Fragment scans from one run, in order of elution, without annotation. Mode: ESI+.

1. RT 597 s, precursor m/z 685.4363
strong (>30%): 685.4395
medium (5-30%): 118.0881 296.9792 435.2414 437.2373 467.9505 474.0079
weak (<5%): 118.9717 132.9905 192.0709 216.9276 222.9735 247.0627 330.8395 374.9561 396.9690 516.7868 517.6964

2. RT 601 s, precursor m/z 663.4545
strong (>30%): 439.2084 495.2642 607.3906 663.4570
medium (5-30%): 327.0793 383.1394 384.1492 440.2050 496.2655 551.3311 552.3326 608.3951
weak (<5%): 284.8116 307.1099 328.0909 410.9495 609.4106 622.0343

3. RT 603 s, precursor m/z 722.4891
strong (>30%): 685.4365 686.4388
medium (5-30%): 495.2676 607.3885 663.4549 664.4590
weak (<5%): 439.2027 551.3332 608.3965 687.4402

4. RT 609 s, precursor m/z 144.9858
strong (>30%): 121.9658
medium (5-30%): 131.9610 144.9819
weak (<5%): 103.9531 117.9616

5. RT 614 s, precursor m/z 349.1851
strong (>30%): 349.1823
medium (5-30%): 140.1459 154.9916 156.0775 169.0047 328.8701 347.1575 347.1889
weak (<5%): 205.0618 237.9297 303.8070

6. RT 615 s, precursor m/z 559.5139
strong (>30%): 559.5218
medium (5-30%): 132.9854 135.0033 158.9598 178.9952 185.0763 196.0653 205.1090 218.0728 265.1474 288.1408 330.8450 353.1848 443.8991 448.0160 448.9965 463.4264 493.0527

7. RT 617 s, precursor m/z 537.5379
strong (>30%): 282.2770 537.5387
medium (5-30%): 162.9983 185.0443 193.0901 203.0648 204.9879 234.9745 249.1477 254.8741 254.9911 281.2812 283.2830 299.3044 305.1007 397.2133 421.0165 490.8007

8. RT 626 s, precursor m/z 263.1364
strong (>30%): 261.1322 263.1354
medium (5-30%): 118.0643 148.9467 211.0111 220.8756 222.9862 233.9001 251.9252 256.8900 258.8515

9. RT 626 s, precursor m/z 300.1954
strong (>30%): 89.0494 90.9768 129.9828 177.0469 184.8779 217.0458 230.1609 252.9661 253.1840 254.1825 264.1103 298.2371 298.3447
